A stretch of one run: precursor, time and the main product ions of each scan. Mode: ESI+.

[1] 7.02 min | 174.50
170.0973 / 24%; 168.1390 / 19%; 163.0390 / 47%; 162.1147 / 78%
161.0946 / 20%; 160.0980 / 26%; 159.0992 / 25%; 157.0925 / 44%
149.1221 / 27%; 149.0249 / 100%; 145.0669 / 24%; 144.0838 / 32%
143.0731 / 20%; 142.0748 / 26%; 135.0443 / 52%; 133.0650 / 21%
131.0859 / 23%; 130.0717 / 29%; 128.0591 / 22%; 121.0296 / 29%
120.0827 / 37%; 118.0676 / 37%; 117.0694 / 26%; 115.0561 / 30%
107.0507 / 24%; 105.0716 / 36%; 93.0706 / 27%; 91.0556 / 41%
84.9613 / 20%; 84.0812 / 26%; 81.0706 / 24%; 77.0386 / 26%
73.0644 / 33%; 70.0654 / 28%; 69.0708 / 29%; 67.0539 / 24%

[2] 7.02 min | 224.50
222.1101 / 3%; 220.1818 / 3%; 219.1779 / 3%; 205.1598 / 10%
203.0655 / 3%; 201.1046 / 3%; 189.0726 / 18%; 188.0711 / 100%
177.1270 / 3%; 177.0575 / 3%; 171.0636 / 3%; 170.0597 / 32%
165.0567 / 4%; 159.0904 / 8%; 159.0667 / 4%; 149.0233 / 14%
147.0623 / 11%; 146.0599 / 64%; 145.0919 / 5%; 144.0804 / 23%
143.0707 / 11%; 142.0642 / 12%; 133.0910 / 3%; 132.0814 / 6%
131.0717 / 3%; 130.0644 / 21%; 129.0667 / 3%; 128.0555 / 3%
121.0277 / 3%; 119.0661 / 6%; 118.0634 / 39%; 117.0665 / 6%
115.0524 / 11%; 91.0542 / 3%; 60.0810 / 4%; 59.0601 / 10%

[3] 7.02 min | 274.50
269.1203 / 4%; 268.1053 / 4%; 261.1223 / 2%; 259.1111 / 2%
257.1130 / 2%; 255.1706 / 4%; 251.0896 / 3%; 250.0930 / 3%
237.1591 / 4%; 226.0243 / 2%; 210.0518 / 2%; 205.0844 / 7%
201.0461 / 3%; 195.1129 / 3%; 177.1058 / 3%; 161.0949 / 2%
152.1064 / 5%; 150.0251 / 13%; 149.0222 / 100%; 133.0866 / 3%
121.0276 / 4%; 57.0689 / 2%

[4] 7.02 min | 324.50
322.1330 / 5%; 321.1311 / 6%; 319.1355 / 3%; 317.1183 / 3%
311.1356 / 3%; 309.1919 / 6%; 308.2002 / 4%; 307.1652 / 3%
305.1512 / 4%; 301.1381 / 4%; 297.1514 / 2%; 290.1848 / 3%
284.1783 / 4%; 283.1723 / 19%; 265.1562 / 3%; 247.1423 / 6%
246.1187 / 4%; 240.1488 / 3%; 239.1476 / 12%; 221.1357 / 14%
209.1009 / 3%; 207.1207 / 3%; 195.1216 / 3%; 188.0699 / 5%
178.1138 / 5%; 177.1109 / 43%; 175.0937 / 2%; 163.0966 / 5%
146.0596 / 3%; 135.1001 / 3%; 134.0879 / 9%; 133.0843 / 100%
131.0696 / 4%; 90.0619 / 4%; 89.0579 / 70%; 87.0430 / 4%

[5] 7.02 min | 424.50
421.1877 / 28%; 420.1906 / 68%; 419.2757 / 29%; 419.1282 / 32%
418.2519 / 40%; 415.2148 / 27%; 415.1016 / 35%; 411.2229 / 30%
409.2026 / 32%; 407.1617 / 38%; 406.1520 / 25%; 405.2237 / 22%
405.1536 / 100%; 404.2532 / 33%; 404.2183 / 61%; 404.1650 / 22%
402.2432 / 22%; 402.1911 / 24%; 401.2405 / 54%; 401.1179 / 24%
386.2128 / 28%; 385.1548 / 22%; 364.2260 / 19%; 351.2039 / 40%
307.1738 / 18%; 281.0503 / 25%; 221.0850 / 24%; 219.1241 / 20%
207.0319 / 23%; 185.1185 / 21%; 177.1127 / 20%; 175.0969 / 64%
133.0872 / 37%; 131.0720 / 20%; 89.0595 / 20%; 87.0441 / 23%

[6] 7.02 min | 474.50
471.2065 / 13%; 469.2044 / 46%; 467.2029 / 17%; 465.1805 / 26%
464.7429 / 17%; 464.2411 / 30%; 463.1498 / 13%; 462.2627 / 18%
462.1491 / 14%; 461.2747 / 26%; 457.2336 / 14%; 455.1881 / 22%
454.2491 / 15%; 453.7489 / 40%; 453.2478 / 100%; 453.1706 / 30%
447.1229 / 18%; 446.1248 / 22%; 445.2542 / 50%; 445.1248 / 51%
431.0870 / 17%; 429.0899 / 31%; 369.1224 / 15%; 343.0175 / 16%
342.0197 / 21%; 341.0181 / 58%; 295.1071 / 14%; 281.0535 / 13%
261.1599 / 45%; 234.1683 / 14%; 233.1657 / 59%; 221.0860 / 18%
207.0326 / 13%; 147.0647 / 16%; 133.0878 / 13%; 120.0816 / 40%

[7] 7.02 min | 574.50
572.3484 / 16%; 572.2661 / 5%; 572.2113 / 5%; 571.2302 / 30%
570.2211 / 19%; 569.2220 / 53%; 568.2487 / 6%; 567.2198 / 14%
566.3420 / 7%; 566.2228 / 8%; 564.2861 / 8%; 563.2744 / 11%
563.2014 / 5%; 562.2785 / 23%; 561.2678 / 35%; 560.2723 / 6%
559.2802 / 29%; 558.2527 / 8%; 557.2505 / 44%; 556.2411 / 34%
555.2396 / 100%; 554.2545 / 8%; 553.2451 / 51%; 550.3087 / 8%
545.2469 / 7%; 515.2644 / 6%; 487.2879 / 6%; 475.2931 / 5%
295.1046 / 5%

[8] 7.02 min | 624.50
619.3742 / 4%; 618.3718 / 14%; 617.3738 / 38%; 617.2397 / 8%
616.3724 / 100%; 616.2518 / 7%; 615.2507 / 16%; 614.3474 / 21%
613.2603 / 16%; 613.1808 / 6%; 612.3301 / 11%; 612.1772 / 12%
611.2840 / 6%; 611.1890 / 31%; 610.3045 / 16%; 610.1898 / 30%
609.2209 / 6%; 608.2657 / 5%; 606.3555 / 6%; 605.2953 / 5%
604.2968 / 6%; 603.2755 / 7%; 601.2808 / 7%; 601.2392 / 7%
599.3632 / 5%; 598.3621 / 15%; 572.3509 / 5%; 553.2967 / 7%
532.3232 / 7%; 531.3171 / 12%; 513.3113 / 6%; 357.0698 / 6%
356.0735 / 11%; 355.0716 / 24%; 317.1861 / 4%; 221.0824 / 6%

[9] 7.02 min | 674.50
672.3376 / 61%; 671.3619 / 9%; 671.3175 / 6%; 670.3353 / 33%
669.3399 / 3%; 668.3801 / 3%; 668.3283 / 8%; 667.3696 / 7%
665.2588 / 5%; 663.3447 / 7%; 662.3215 / 6%; 661.2659 / 5%
660.3555 / 4%; 659.2865 / 15%; 658.3564 / 14%; 657.3641 / 45%
656.3618 / 81%; 655.3338 / 41%; 654.3285 / 100%; 653.3281 / 3%
653.2344 / 4%; 652.3409 / 11%; 639.3500 / 4%; 638.3533 / 6%
617.3725 / 6%; 616.3721 / 16%; 570.2920 / 3%; 569.2794 / 5%
430.0912 / 4%; 429.0900 / 8%; 355.0630 / 3%; 341.0277 / 5%

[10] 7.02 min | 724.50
722.5859 / 31%; 721.3299 / 66%; 720.2834 / 46%; 719.3854 / 31%
719.2920 / 50%; 718.2722 / 31%; 717.4083 / 39%; 717.3109 / 76%
716.4488 / 35%; 716.3146 / 39%; 713.2736 / 42%; 710.3689 / 58%
710.2473 / 42%; 709.4182 / 62%; 708.3106 / 42%; 707.4024 / 56%
706.4097 / 31%; 705.3375 / 31%; 704.3528 / 40%; 703.3102 / 100%
702.3263 / 54%; 701.3051 / 75%; 693.2823 / 38%; 642.3795 / 40%
638.3453 / 36%

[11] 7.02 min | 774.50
771.4034 / 12%; 769.4830 / 14%; 769.3884 / 27%; 768.4381 / 38%
768.3380 / 10%; 767.4183 / 100%; 766.4120 / 66%; 765.4035 / 95%
764.4288 / 46%; 763.3004 / 21%; 762.3322 / 25%; 762.2392 / 11%
761.3461 / 14%; 760.4121 / 18%; 760.2285 / 23%; 759.4094 / 29%
759.2944 / 12%; 759.2433 / 21%; 758.4191 / 35%; 758.2232 / 23%
757.4318 / 18%; 757.3269 / 15%; 756.4371 / 15%; 756.3757 / 12%
755.3881 / 25%; 754.3971 / 19%; 753.4163 / 31%; 752.4300 / 16%
751.4393 / 27%; 750.4283 / 40%; 743.4273 / 11%; 367.1825 / 9%
348.0707 / 11%

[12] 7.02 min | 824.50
822.4255 / 36%; 822.3748 / 75%; 820.3654 / 43%; 819.4313 / 78%
819.2922 / 64%; 818.3159 / 43%; 817.4926 / 100%; 816.3658 / 35%
815.4028 / 35%; 814.3951 / 64%; 813.4464 / 43%; 813.3807 / 54%
811.3760 / 42%; 810.4528 / 42%; 810.3284 / 42%; 809.4288 / 36%
808.4191 / 57%; 807.4667 / 35%; 806.4116 / 39%; 805.3201 / 56%
804.3048 / 46%; 802.4201 / 35%; 750.4354 / 51%; 612.4975 / 31%
355.0640 / 59%; 284.0806 / 63%

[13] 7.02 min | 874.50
872.7197 / 51%; 872.4319 / 25%; 866.4563 / 34%; 866.3870 / 19%
865.5447 / 21%; 865.4797 / 66%; 864.4932 / 25%; 863.5156 / 21%
863.2584 / 21%; 862.5089 / 85%; 861.5147 / 100%; 861.2977 / 38%
860.5021 / 32%; 860.2237 / 21%; 858.4063 / 21%; 857.4309 / 34%
856.4388 / 23%; 854.3704 / 29%; 853.7618 / 34%; 853.4442 / 21%
852.3768 / 59%; 850.4632 / 46%; 806.3757 / 18%; 744.4288 / 20%
644.4519 / 51%; 112.8952 / 25%

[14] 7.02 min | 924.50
922.5298 / 3%; 922.2663 / 5%; 922.0176 / 5%; 921.5307 / 7%
921.2759 / 2%; 921.1944 / 5%; 920.5190 / 14%; 918.9455 / 2%
918.4808 / 2%; 918.2949 / 2%; 917.5931 / 6%; 917.4990 / 3%
914.2380 / 3%; 912.2365 / 6%; 911.4561 / 3%; 910.5183 / 3%
910.4377 / 4%; 909.4855 / 2%; 908.4975 / 12%; 907.4926 / 24%
907.4224 / 4%; 906.4877 / 49%; 905.4807 / 100%; 905.2379 / 2%
904.9614 / 5%; 904.5323 / 9%; 904.4007 / 3%; 903.5582 / 10%
902.5361 / 5%; 866.4064 / 3%; 860.4805 / 3%; 646.4383 / 3%
284.0806 / 3%

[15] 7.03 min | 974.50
972.5953 / 100%; 971.4798 / 17%; 971.4080 / 14%; 967.5059 / 15%
966.5397 / 12%; 965.4260 / 15%; 963.5239 / 12%; 963.2496 / 12%
962.5372 / 22%; 962.5101 / 14%; 962.1935 / 25%; 961.8329 / 30%
960.3764 / 12%; 959.3876 / 28%; 958.4012 / 22%; 953.4304 / 15%
951.5344 / 28%; 922.3950 / 12%; 914.1783 / 12%; 878.2969 / 13%
790.3763 / 20%; 643.7409 / 10%; 284.0859 / 13%; 114.8919 / 15%
112.8964 / 15%

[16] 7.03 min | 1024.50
1021.8936 / 11%; 1021.5794 / 58%; 1020.5667 / 37%; 1018.5195 / 10%
1018.3302 / 21%; 1016.4743 / 21%; 1015.5898 / 100%; 1015.2140 / 47%
1014.5801 / 32%; 1014.3772 / 21%; 1013.6577 / 10%; 1013.5677 / 21%
1013.4662 / 21%; 1012.7811 / 16%; 1012.4311 / 32%; 1008.4800 / 42%
1007.9823 / 21%; 1006.8662 / 5%; 1006.3464 / 16%; 1006.1137 / 90%
1005.8030 / 47%; 1005.5267 / 39%; 1005.4492 / 42%; 1005.1234 / 37%
1004.4210 / 16%; 1003.4991 / 16%; 1002.8998 / 5%; 1002.6851 / 16%
1002.5270 / 18%; 1002.1262 / 10%; 1001.5674 / 26%; 978.2803 / 10%
666.5710 / 17%; 284.0806 / 11%; 114.8955 / 9%; 112.8947 / 17%

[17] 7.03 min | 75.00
73.0641 / 2%; 72.9398 / 3%; 72.0814 / 10%; 70.0653 / 5%
69.0443 / 20%; 65.0377 / 4%; 62.0195 / 4%; 61.0374 / 18%
60.0797 / 2%; 60.0514 / 14%; 59.0501 / 100%; 57.0666 / 8%
56.0512 / 5%; 55.0536 / 5%; 54.0022 / 4%; 53.0388 / 5%
53.0014 / 16%; 51.0248 / 3%

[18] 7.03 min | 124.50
122.0995 / 10%; 121.0594 / 6%; 121.0309 / 27%; 118.0877 / 100%
117.0741 / 10%; 115.0566 / 8%; 114.0924 / 19%; 114.0671 / 6%
109.0116 / 9%; 108.0822 / 10%; 107.0583 / 11%; 103.0528 / 6%
94.0631 / 6%; 93.0700 / 12%; 91.0545 / 13%; 89.0609 / 6%
84.0424 / 7%; 83.0497 / 9%; 80.0528 / 8%; 79.0545 / 12%
78.0367 / 6%; 77.0389 / 14%; 73.0647 / 19%; 72.0809 / 7%
70.0678 / 13%; 69.0709 / 7%; 67.0547 / 12%; 65.0394 / 26%
60.0811 / 5%; 59.0726 / 23%; 59.0502 / 39%; 58.0655 / 71%
56.0497 / 6%; 55.0551 / 8%; 53.0384 / 7%; 51.0242 / 6%

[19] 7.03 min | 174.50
172.0989 / 20%; 171.1137 / 19%; 170.0965 / 22%; 165.0731 / 20%
163.0418 / 44%; 162.1123 / 100%; 161.0955 / 20%; 158.1003 / 25%
157.0984 / 33%; 156.0879 / 24%; 151.1118 / 17%; 149.1196 / 21%
149.0219 / 88%; 146.0612 / 25%; 144.0762 / 23%; 142.0630 / 19%
135.1036 / 25%; 135.0464 / 41%; 132.0869 / 23%; 128.1083 / 19%
128.0521 / 24%; 120.0801 / 23%; 118.0645 / 24%; 117.0617 / 23%
115.0562 / 29%; 105.0693 / 26%; 93.0697 / 30%; 91.0539 / 22%
84.0813 / 33%; 81.0710 / 22%; 73.0644 / 23%; 70.0649 / 23%
69.0712 / 18%; 67.0552 / 26%; 59.0508 / 19%; 55.0540 / 20%

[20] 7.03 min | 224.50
220.1832 / 6%; 217.1079 / 3%; 214.0913 / 4%; 211.1375 / 3%
205.1595 / 16%; 201.1069 / 3%; 200.1179 / 3%; 189.0748 / 20%
188.0707 / 100%; 183.0927 / 3%; 171.0640 / 3%; 170.0600 / 28%
165.0548 / 3%; 159.0885 / 14%; 149.0223 / 13%; 147.0630 / 10%
146.0601 / 67%; 145.1002 / 4%; 145.0812 / 3%; 144.0801 / 21%
143.0714 / 11%; 142.0641 / 12%; 133.0934 / 3%; 132.0790 / 5%
131.0741 / 3%; 130.0643 / 18%; 129.0671 / 3%; 119.0699 / 5%
118.0649 / 36%; 117.0635 / 10%; 116.0567 / 4%; 115.0523 / 11%
93.0687 / 3%; 91.0543 / 5%; 60.0806 / 4%; 59.0604 / 13%

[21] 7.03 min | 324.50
321.1298 / 5%; 320.1993 / 4%; 319.1206 / 4%; 317.1167 / 3%
309.1920 / 6%; 308.1964 / 3%; 305.1532 / 7%; 301.1386 / 3%
297.1598 / 4%; 291.1575 / 5%; 284.1752 / 3%; 283.1753 / 18%
273.1351 / 3%; 265.1599 / 6%; 247.1393 / 6%; 246.1263 / 7%
239.1499 / 13%; 221.1379 / 15%; 207.1245 / 4%; 197.9279 / 6%
195.1225 / 6%; 188.0688 / 6%; 178.1143 / 6%; 177.1109 / 52%
175.0947 / 4%; 163.0969 / 4%; 151.0952 / 3%; 146.0570 / 3%
135.0916 / 3%; 134.0884 / 7%; 133.0857 / 100%; 131.0684 / 4%
103.0392 / 4%; 90.0632 / 4%; 89.0604 / 63%; 87.0455 / 3%

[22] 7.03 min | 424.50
421.1931 / 36%; 420.1913 / 62%; 419.1664 / 57%; 417.0977 / 30%
416.2259 / 30%; 415.2250 / 83%; 412.2256 / 26%; 411.2284 / 86%
409.2092 / 54%; 409.1467 / 26%; 407.1680 / 47%; 406.1633 / 37%
405.1573 / 91%; 404.2256 / 100%; 404.1659 / 41%; 402.2396 / 40%
401.2398 / 65%; 401.1144 / 29%; 391.1913 / 40%; 367.1955 / 27%
351.2038 / 58%; 323.1877 / 26%; 295.1060 / 37%; 283.1791 / 41%
239.1447 / 27%; 221.0849 / 33%; 219.1258 / 32%; 207.0356 / 25%
195.1222 / 36%; 177.1130 / 28%; 175.0954 / 37%; 151.0964 / 26%
149.0239 / 40%; 133.0862 / 82%; 131.0696 / 27%; 87.0447 / 59%

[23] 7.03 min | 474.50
469.2025 / 49%; 467.1755 / 24%; 465.1756 / 15%; 464.7354 / 18%
464.2339 / 47%; 463.2847 / 20%; 462.2516 / 19%; 461.2700 / 18%
460.2432 / 15%; 459.1724 / 13%; 455.1852 / 16%; 454.2462 / 19%
453.7469 / 48%; 453.2465 / 100%; 453.1665 / 22%; 451.1945 / 17%
447.1156 / 23%; 446.2523 / 15%; 446.1176 / 37%; 445.2469 / 58%
445.1172 / 59%; 430.0860 / 17%; 429.0869 / 45%; 369.1207 / 21%
343.0175 / 15%; 342.0164 / 23%; 341.0183 / 62%; 295.0953 / 18%
262.1629 / 12%; 261.1579 / 54%; 234.1634 / 15%; 233.1643 / 68%
221.0846 / 26%; 207.0322 / 16%; 147.0647 / 18%; 120.0803 / 55%

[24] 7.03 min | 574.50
572.3494 / 17%; 572.2727 / 6%; 572.2354 / 5%; 571.3350 / 5%
571.2348 / 23%; 570.2225 / 14%; 569.2237 / 60%; 567.2064 / 8%
566.2798 / 6%; 566.2324 / 10%; 563.2847 / 12%; 562.2731 / 13%
561.2687 / 32%; 560.3110 / 6%; 560.2589 / 8%; 559.2997 / 14%
559.2338 / 9%; 558.2603 / 13%; 557.2604 / 23%; 556.2507 / 29%
555.2373 / 100%; 554.2474 / 12%; 553.2410 / 42%; 545.2770 / 6%
543.2737 / 6%; 527.2882 / 5%; 517.2636 / 8%; 505.3055 / 6%
423.1544 / 5%; 195.1256 / 6%

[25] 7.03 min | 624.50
622.3378 / 4%; 619.2752 / 4%; 618.3626 / 15%; 617.3771 / 41%
617.2816 / 10%; 616.3709 / 100%; 616.2643 / 8%; 615.2676 / 17%
614.3533 / 14%; 614.1926 / 4%; 613.3393 / 8%; 613.2490 / 4%
613.1886 / 10%; 612.3372 / 13%; 612.1832 / 16%; 611.3135 / 8%
611.1915 / 32%; 610.3004 / 15%; 610.1798 / 36%; 606.2991 / 4%
605.2840 / 4%; 603.2678 / 5%; 602.2980 / 5%; 601.2465 / 13%
599.3705 / 4%; 598.3605 / 11%; 589.3179 / 7%; 531.3199 / 10%
513.2961 / 4%; 356.0694 / 7%; 355.0690 / 22%; 317.1863 / 5%
281.0530 / 5%; 221.0857 / 7%

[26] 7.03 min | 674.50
672.3397 / 64%; 671.3730 / 15%; 671.2440 / 5%; 670.3452 / 33%
669.2864 / 5%; 668.3745 / 8%; 667.3638 / 9%; 666.3603 / 4%
665.2606 / 5%; 663.3491 / 4%; 662.3060 / 6%; 661.3221 / 4%
661.2804 / 4%; 660.3173 / 4%; 659.2844 / 29%; 658.3711 / 13%
657.3632 / 37%; 657.2579 / 10%; 656.3607 / 86%; 655.3306 / 55%
654.3343 / 100%; 653.3435 / 4%; 653.2309 / 4%; 652.3343 / 4%
651.2458 / 5%; 641.3711 / 4%; 639.3668 / 4%; 638.3500 / 9%
617.3770 / 7%; 616.3737 / 15%; 569.2709 / 4%; 547.2031 / 3%
429.0911 / 8%; 355.0691 / 4%

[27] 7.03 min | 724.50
722.3589 / 45%; 721.8977 / 23%; 721.3775 / 64%; 720.4075 / 33%
719.3112 / 56%; 718.3328 / 64%; 718.2956 / 26%; 717.4102 / 26%
717.2891 / 43%; 716.3787 / 22%; 715.4246 / 35%; 715.3124 / 39%
714.3511 / 26%; 714.2265 / 40%; 713.3908 / 36%; 713.2825 / 29%
713.2343 / 26%; 712.3788 / 29%; 712.2593 / 34%; 709.4155 / 30%
709.2379 / 29%; 707.3992 / 41%; 706.3205 / 23%; 705.4116 / 23%
705.3076 / 30%; 704.2936 / 34%; 703.2761 / 97%; 702.4786 / 23%
701.2838 / 100%; 642.3795 / 29%; 557.3366 / 23%

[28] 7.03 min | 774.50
770.3840 / 6%; 769.4360 / 31%; 768.4169 / 38%; 767.4194 / 84%
766.4153 / 44%; 765.4002 / 100%; 764.4382 / 26%; 763.3806 / 14%
763.2597 / 8%; 762.4194 / 6%; 761.3040 / 11%; 761.2189 / 11%
760.2324 / 9%; 759.4302 / 10%; 759.2409 / 27%; 758.4102 / 34%
758.2716 / 6%; 758.2193 / 16%; 757.3297 / 13%; 756.4849 / 7%
756.3864 / 7%; 755.3979 / 28%; 754.3732 / 21%; 753.3962 / 25%
752.3596 / 7%; 751.4228 / 17%; 751.3630 / 5%; 750.4293 / 7%
728.4822 / 5%; 727.3990 / 8%; 504.1033 / 7%; 401.1116 / 6%
371.1305 / 5%; 112.8946 / 7%

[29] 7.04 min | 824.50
822.4598 / 25%; 822.3688 / 25%; 819.3504 / 24%; 817.4072 / 29%
817.3547 / 24%; 815.4349 / 34%; 814.7243 / 24%; 814.5510 / 29%
814.3925 / 49%; 813.6047 / 44%; 813.4688 / 22%; 812.4575 / 95%
811.4048 / 29%; 810.4505 / 44%; 809.4694 / 39%; 808.7693 / 44%
808.3776 / 39%; 807.4427 / 58%; 806.4084 / 24%; 805.3019 / 68%
804.4597 / 49%; 803.3805 / 100%; 801.4005 / 27%; 725.4119 / 21%
712.4139 / 41%; 610.4876 / 21%; 284.0797 / 26%; 112.8947 / 28%

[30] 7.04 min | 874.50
869.4020 / 16%; 868.4669 / 29%; 867.9095 / 13%; 866.3898 / 16%
866.0905 / 13%; 865.7219 / 21%; 864.4396 / 70%; 863.5394 / 19%
862.7356 / 13%; 862.5492 / 21%; 862.4968 / 22%; 862.3209 / 16%
861.5253 / 100%; 860.4920 / 21%; 860.0863 / 19%; 858.2077 / 19%
856.4534 / 13%; 855.3513 / 22%; 853.4479 / 19%; 852.4838 / 43%
852.3404 / 38%; 852.0338 / 24%; 851.4673 / 35%; 846.3688 / 16%
837.5197 / 22%; 836.4957 / 14%; 810.3318 / 18%; 712.5005 / 17%
702.3925 / 13%; 112.8965 / 22%

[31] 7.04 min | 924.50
924.4874 / 4%; 922.9612 / 2%; 922.4550 / 3%; 922.0074 / 7%
921.3300 / 3%; 920.5255 / 6%; 918.4764 / 6%; 917.6188 / 3%
917.4905 / 4%; 917.2809 / 3%; 912.4399 / 4%; 911.4582 / 3%
911.2258 / 3%; 910.4873 / 5%; 910.2200 / 3%; 909.5438 / 2%
909.3851 / 3%; 908.5191 / 4%; 908.4552 / 9%; 908.2377 / 3%
907.4888 / 12%; 906.4837 / 50%; 905.4851 / 100%; 902.5847 / 4%
902.4481 / 2%; 900.5358 / 3%; 860.4820 / 4%; 810.3284 / 2%
112.8952 / 2%

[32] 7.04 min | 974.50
972.9429 / 10%; 972.5800 / 100%; 971.4438 / 8%; 970.6008 / 5%
970.4248 / 5%; 969.5099 / 5%; 967.3653 / 5%; 966.4055 / 23%
965.9075 / 10%; 965.4474 / 26%; 963.5214 / 10%; 963.4161 / 10%
962.3995 / 5%; 961.7949 / 12%; 961.5632 / 20%; 961.4534 / 17%
961.3327 / 7%; 956.2582 / 10%; 955.9351 / 19%; 951.5780 / 20%
930.5752 / 7%; 920.2559 / 7%; 878.2941 / 5%; 836.3757 / 5%
474.5660 / 7%; 112.8935 / 6%

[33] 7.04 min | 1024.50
1022.1915 / 69%; 1018.5320 / 38%; 1018.3843 / 38%; 1018.2986 / 23%
1017.4921 / 31%; 1017.4561 / 38%; 1016.4609 / 100%; 1015.5875 / 23%
1014.9035 / 23%; 1014.6066 / 61%; 1014.1613 / 38%; 1013.6127 / 61%
1012.3092 / 38%; 1009.5807 / 35%; 1009.1395 / 69%; 1007.4443 / 30%
1007.3547 / 58%; 1006.1628 / 30%; 1005.7686 / 46%; 1005.4574 / 57%
1005.1033 / 30%; 1004.8014 / 30%; 1004.4501 / 38%; 1003.5735 / 53%
1003.3809 / 30%; 1002.5517 / 30%; 1000.8972 / 23%; 1000.6230 / 46%
996.5323 / 23%; 995.4671 / 30%; 965.4072 / 30%; 934.3011 / 22%
896.2629 / 22%; 890.2519 / 29%; 284.0763 / 26%; 112.8926 / 36%

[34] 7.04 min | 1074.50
1072.6190 / 88%; 1071.4723 / 50%; 1068.5527 / 50%; 1068.3958 / 50%
1065.1393 / 25%; 1063.3467 / 38%; 1062.3112 / 25%; 1061.5886 / 38%
1060.9491 / 25%; 1060.6569 / 100%; 1059.2662 / 94%; 1059.0548 / 25%
1057.8715 / 37%; 1056.2583 / 75%; 1055.5374 / 87%; 1054.7115 / 25%
1053.2811 / 50%; 1045.2983 / 99%; 1044.4355 / 25%; 1041.0883 / 62%
1005.4103 / 24%; 1004.4075 / 49%; 996.3049 / 24%; 994.4158 / 24%
946.4183 / 35%; 918.3462 / 35%; 896.2478 / 23%; 868.3071 / 34%
828.3533 / 33%; 800.4172 / 33%; 658.4069 / 39%; 366.1279 / 29%
322.0310 / 21%; 306.0676 / 20%; 284.0815 / 32%; 112.8970 / 35%

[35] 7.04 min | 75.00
73.0659 / 6%; 72.0795 / 3%; 70.0660 / 9%; 69.0453 / 30%
65.0395 / 5%; 61.0366 / 24%; 60.0810 / 2%; 60.0485 / 13%
59.0509 / 100%; 58.0665 / 2%; 57.0678 / 7%; 56.0504 / 3%
55.0538 / 5%; 53.0396 / 9%; 53.0022 / 16%; 51.0240 / 7%
50.0168 / 4%

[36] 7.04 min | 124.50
122.0949 / 9%; 121.0278 / 13%; 119.0877 / 9%; 118.0860 / 100%
117.0613 / 6%; 116.0726 / 11%; 115.0549 / 10%; 114.0922 / 24%
111.0871 / 5%; 109.0977 / 8%; 107.0527 / 7%; 100.0737 / 6%
93.0381 / 7%; 91.0564 / 12%; 86.0597 / 5%; 84.0457 / 8%
81.0676 / 5%; 81.0375 / 6%; 80.0514 / 7%; 79.0558 / 14%
77.0392 / 24%; 74.0728 / 11%; 73.0654 / 27%; 72.0798 / 21%
71.0501 / 9%; 70.0664 / 21%; 69.0693 / 9%; 67.0544 / 18%
65.0392 / 28%; 61.0312 / 6%; 59.0726 / 26%; 59.0494 / 42%
58.0654 / 89%; 56.0512 / 8%; 55.0556 / 17%; 51.0246 / 6%

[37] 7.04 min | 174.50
170.0966 / 24%; 169.1305 / 18%; 167.0771 / 19%; 163.1197 / 18%
163.0414 / 35%; 162.1117 / 100%; 158.0986 / 25%; 157.0979 / 27%
156.0785 / 18%; 152.1423 / 19%; 151.0782 / 28%; 149.0226 / 98%
144.0820 / 24%; 142.0723 / 22%; 135.0943 / 31%; 135.0442 / 52%
133.0653 / 24%; 129.0729 / 22%; 128.0489 / 21%; 125.0964 / 19%
121.0283 / 18%; 120.0805 / 21%; 118.0659 / 26%; 117.0603 / 29%
116.0680 / 21%; 115.0541 / 24%; 107.0826 / 19%; 107.0497 / 22%
105.0712 / 29%; 103.0397 / 23%; 93.0676 / 41%; 91.0536 / 25%
84.0817 / 27%; 73.0647 / 25%; 70.0669 / 43%; 59.0483 / 29%

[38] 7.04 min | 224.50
220.1802 / 4%; 205.1591 / 11%; 201.1039 / 3%; 189.0718 / 16%
188.0702 / 100%; 184.0763 / 4%; 183.0908 / 6%; 171.0616 / 4%
170.0596 / 36%; 165.0545 / 6%; 161.1024 / 3%; 160.0852 / 4%
159.0904 / 17%; 149.0224 / 18%; 147.0625 / 14%; 146.0596 / 83%
145.0942 / 6%; 144.0802 / 28%; 143.0705 / 15%; 142.0643 / 15%
133.0902 / 4%; 132.0794 / 8%; 130.0644 / 21%; 129.0676 / 5%
128.0549 / 3%; 121.0649 / 3%; 119.0703 / 10%; 118.0646 / 48%
117.0670 / 13%; 115.0533 / 10%; 93.0690 / 5%; 91.0546 / 5%
77.0375 / 4%; 71.0501 / 3%; 60.0806 / 4%; 59.0597 / 12%

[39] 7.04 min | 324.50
321.1295 / 7%; 317.1197 / 8%; 316.1413 / 3%; 309.1956 / 6%
308.1980 / 3%; 306.0676 / 3%; 305.1562 / 3%; 303.1432 / 3%
301.1382 / 5%; 297.1589 / 3%; 287.1244 / 3%; 284.1794 / 3%
283.1764 / 17%; 265.1656 / 5%; 251.1536 / 5%; 247.1412 / 6%
246.1289 / 4%; 239.1509 / 14%; 235.1150 / 3%; 221.1393 / 17%
209.1080 / 3%; 207.1252 / 4%; 199.1695 / 3%; 195.1249 / 3%
188.0723 / 4%; 178.1180 / 5%; 177.1135 / 49%; 163.0984 / 3%
146.0613 / 3%; 134.0910 / 11%; 133.0871 / 100%; 111.1184 / 3%
90.0637 / 5%; 89.0608 / 68%; 87.0462 / 4%; 59.0598 / 3%

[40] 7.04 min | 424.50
422.1780 / 27%; 421.1842 / 33%; 420.1842 / 71%; 419.1802 / 21%
419.1286 / 17%; 418.2499 / 15%; 418.1718 / 19%; 417.1035 / 18%
415.2146 / 43%; 415.0958 / 20%; 412.2327 / 24%; 411.2212 / 72%
409.2071 / 23%; 407.1599 / 49%; 405.1533 / 100%; 404.2180 / 67%
404.1637 / 22%; 403.1579 / 28%; 402.2268 / 22%; 401.2391 / 31%
401.1226 / 34%; 391.1927 / 18%; 385.1999 / 19%; 351.2023 / 35%
341.0221 / 21%; 283.1772 / 22%; 279.1531 / 19%; 239.1502 / 24%
219.1176 / 21%; 195.1220 / 22%; 177.1111 / 21%; 175.0938 / 40%
173.0798 / 31%; 133.0851 / 30%; 131.0727 / 18%; 87.0436 / 26%

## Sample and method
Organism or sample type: Homo sapiens
Acquired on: TripleTOF 5600+
Study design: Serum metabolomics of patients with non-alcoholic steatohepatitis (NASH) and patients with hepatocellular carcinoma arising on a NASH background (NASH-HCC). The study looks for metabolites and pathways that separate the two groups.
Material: serum
Clinical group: NASH with hepatocellular carcinoma
Method: SWATH positive mode
Dataset: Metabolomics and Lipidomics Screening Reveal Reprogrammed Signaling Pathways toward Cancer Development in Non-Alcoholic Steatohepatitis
